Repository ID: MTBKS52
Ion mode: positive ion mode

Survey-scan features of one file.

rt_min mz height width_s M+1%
13.21 158.971 2.9e1 4 -
13.21 435.229 2.7e1 4 -
13.21 507.295 1.4e1 5 -
13.22 184.984 5.3e1 8 -
13.22 243.885 2.3e1 5 -
13.23 338.266 3.4e1 2 -
13.23 113.965 2.9e1 5 -
13.23 546.345 2.6e1 4 -
13.24 545.349 5.1e1 3 -
13.24 143.962 5.0e1 12 -
13.24 137.967 1.4e1 7 -
13.25 340.341 1.5e1 5 -
13.25 101.073 1.3e1 5 -
13.28 158.966 2.5e1 10 -
13.28 223.983 2.4e1 5 -
13.29 545.353 5.1e1 2 -
13.30 457.203 3.3e1 2 -
13.30 113.971 2.6e1 13 -
13.30 709.407 2.2e1 4 -
13.30 165.985 2.0e1 7 -
13.31 113.021 3.0e1 13 -
13.31 509.269 2.9e1 3 -
13.31 491.140 2.6e1 12 -
13.32 417.220 6.1e1 14 -
13.32 263.227 2.5e1 12 -
13.33 774.430 2.7e1 10 -
13.33 243.881 2.1e1 12 -
13.33 339.271 1.6e1 5 -
13.34 145.959 1.8e1 3 -
13.34 925.443 1.5e1 9 -
13.34 577.363 1.5e1 10 -
13.34 338.262 4.2e1 14 -
13.34 780.386 2.7e1 7 -
13.34 101.076 2.0e1 9 -
13.35 587.337 1.3e1 5 -
13.36 113.966 2.5e1 8 -
13.37 541.164 3.0e1 4 -
13.37 484.241 2.0e1 5 -
13.37 101.514 1.3e1 9 -
13.38 779.396 5.8e1 10 -
13.38 335.247 3.2e1 4 -
13.38 705.406 1.3e1 3 -
13.39 537.165 2.9e1 3 -
13.39 542.153 1.8e1 4 -
13.39 290.596 3.3e1 3 -
13.40 302.967 3.9e1 5 -
13.40 141.000 2.6e1 7 -
13.40 271.087 2.5e1 7 -
13.40 142.993 1.4e1 4 -
13.40 140.959 1.3e1 4 -
13.41 336.316 2.3e1 3 -
13.43 313.260 2.5e1 11 -
13.43 435.223 2.4e1 5 -
13.44 965.465 3.6e1 6 -
13.45 111.524 5.2e1 59 -
13.45 536.156 2.6e1 8 -
13.45 145.960 2.2e1 6 -
13.45 100.017 1.6e1 7 -
13.46 140.996 2.9e1 4 -
13.46 115.970 2.4e1 6 -
13.46 510.263 2.0e1 9 -
13.46 145.954 1.9e1 6 -
13.46 101.511 1.3e1 4 -
13.49 506.230 4.3e1 7 -
13.49 917.429 2.3e1 5 -
13.49 987.435 2.0e1 8 -
13.49 711.152 1.5e1 5 -
13.50 531.235 3.6e1 6 -
13.50 336.314 2.6e1 5 -
13.50 509.254 5.4e1 11 -
13.50 524.348 2.0e1 5 -
13.50 1021.373 1.9e1 7 -
13.50 339.267 1.4e1 4 -
13.51 466.245 6.5e1 6 -
13.51 182.964 4.1e1 5 -
13.51 144.983 1.6e1 10 -
13.52 530.367 2.0e1 6 -
13.52 1023.352 1.5e1 6 -
13.53 484.248 3.3e1 4 -
13.53 531.246 3.3e1 7 -
13.54 509.259 5.9e1 7 -
13.54 473.234 5.7e1 6 -
13.55 466.237 6.3e1 20 -
13.55 894.416 3.8e1 5 -
13.55 141.986 2.3e1 4 -
13.55 991.470 1.7e1 7 -
13.56 506.227 5.6e1 4 -
13.56 529.358 4.9e1 11 -
13.56 888.459 3.0e1 5 -
13.56 291.596 2.4e1 11 -
13.56 113.965 1.7e1 4 -
13.56 863.410 1.6e1 4 -
13.56 142.997 1.4e1 4 -
13.56 965.453 6.9e1 17 -
13.56 270.087 6.3e1 12 -
13.56 271.085 3.1e1 10 -
13.56 601.372 1.4e1 6 -
13.57 111.526 4.1e1 11 -
13.57 987.418 3.0e1 5 -
13.58 506.218 4.5e1 4 -
13.58 223.983 2.8e1 5 -
13.58 158.964 2.3e1 5 -
13.58 711.139 1.9e1 7 -
13.58 1023.373 1.7e1 5 -
13.58 142.989 1.6e1 3 -
13.58 137.964 1.3e1 5 -
13.59 302.965 7.0e1 8 -
13.59 184.988 5.7e1 6 -
13.59 290.599 5.0e1 10 -
13.59 966.459 4.7e1 11 -
13.59 182.968 4.2e1 4 -
13.59 578.148 3.3e1 6 -
13.59 616.380 2.6e1 8 -
13.60 302.969 6.3e1 12 -
13.60 541.154 5.6e1 11 -
13.60 578.159 3.2e1 16 -
13.60 600.372 3.2e1 8 -
13.60 158.960 1.7e1 6 -
13.61 506.231 5.7e1 5 -
13.61 888.446 2.8e1 3 -
13.61 243.881 2.3e1 4 -
13.61 599.367 3.1e1 12 -
13.61 615.358 1.8e1 6 -
13.62 493.144 1.6e1 4 -
13.63 165.986 1.9e1 6 -
13.64 540.155 3.3e1 4 -
13.65 143.964 5.5e1 8 -
13.65 270.584 1.6e1 4 -
13.66 448.230 2.6e1 5 -
13.67 540.168 2.3e1 6 -
13.67 245.870 1.5e1 6 -
13.67 186.975 2.9e1 5 -
13.67 617.380 2.2e1 10 -
13.68 417.217 5.9e1 6 -
13.68 140.999 3.6e1 10 -
13.68 156.988 1.4e1 6 -
13.69 143.960 4.6e1 18 -
13.69 182.967 3.8e1 4 -
13.70 158.964 2.3e1 4 -
13.72 101.078 2.6e1 7 -
13.72 113.967 2.6e1 11 -
13.72 110.025 2.4e1 6 -
13.72 101.074 1.7e1 8 -
13.74 457.204 2.7e1 20 -
13.74 337.323 2.3e1 6 -
13.75 491.139 3.1e1 7 -
13.75 781.324 1.7e1 6 -
13.76 742.418 2.9e1 8 -
13.76 391.165 2.1e1 8 -
13.77 525.337 7.4e1 8 -
13.78 489.321 3.2e1 4 -
13.78 142.996 1.3e1 5 -
13.78 110.021 2.8e1 3 -
13.78 435.238 2.7e1 7 -
13.78 100.017 2.0e1 16 -
13.78 335.237 1.9e1 4 -
13.78 137.968 1.4e1 4 -
13.79 564.367 1.4e1 7 -
13.80 747.373 5.6e1 10 -
13.80 686.407 2.3e1 5 -
13.81 617.369 2.3e1 9 -
13.81 497.278 2.2e1 6 -
13.82 182.967 4.4e1 6 -
13.82 115.974 2.2e1 6 -
13.82 489.330 2.1e1 4 -
13.82 781.288 1.9e1 6 -
13.82 418.220 1.7e1 9 -
13.82 719.380 1.3e1 4 -
13.83 113.018 3.0e1 4 -
13.83 616.361 1.6e1 6 -
13.84 263.226 3.0e1 3 -
13.84 165.990 1.6e1 5 -
13.85 145.955 2.8e1 12 -
13.86 140.994 4.1e1 5 -
13.88 165.986 1.9e1 10 -
13.88 563.349 1.6e1 3 -
13.89 140.999 5.1e1 13 -
13.89 158.962 1.7e1 4 -
13.90 113.020 3.3e1 26 -
13.90 435.231 1.9e1 4 -
13.90 284.906 1.8e1 4 -
13.91 113.970 2.1e1 3 -
13.92 101.074 1.8e1 7 -
13.94 457.211 2.0e1 5 -
13.94 284.902 2.5e1 4 -
13.94 165.990 2.3e1 3 -
13.96 113.967 2.1e1 6 -
13.96 517.342 1.4e1 4 -
13.97 223.984 2.6e1 12 -
13.97 649.362 2.0e1 6 -
13.99 633.369 6.5e1 7 -
13.99 186.977 3.9e1 6 -
13.99 383.242 3.1e1 5 -
13.99 241.877 2.2e1 4 -
13.99 399.249 1.9e1 3 -
13.99 138.977 1.6e1 4 -
13.99 114.017 1.3e1 5 -
14.00 615.355 4.4e1 4 -
14.00 115.972 3.4e1 9 -
14.00 158.971 1.7e1 6 -
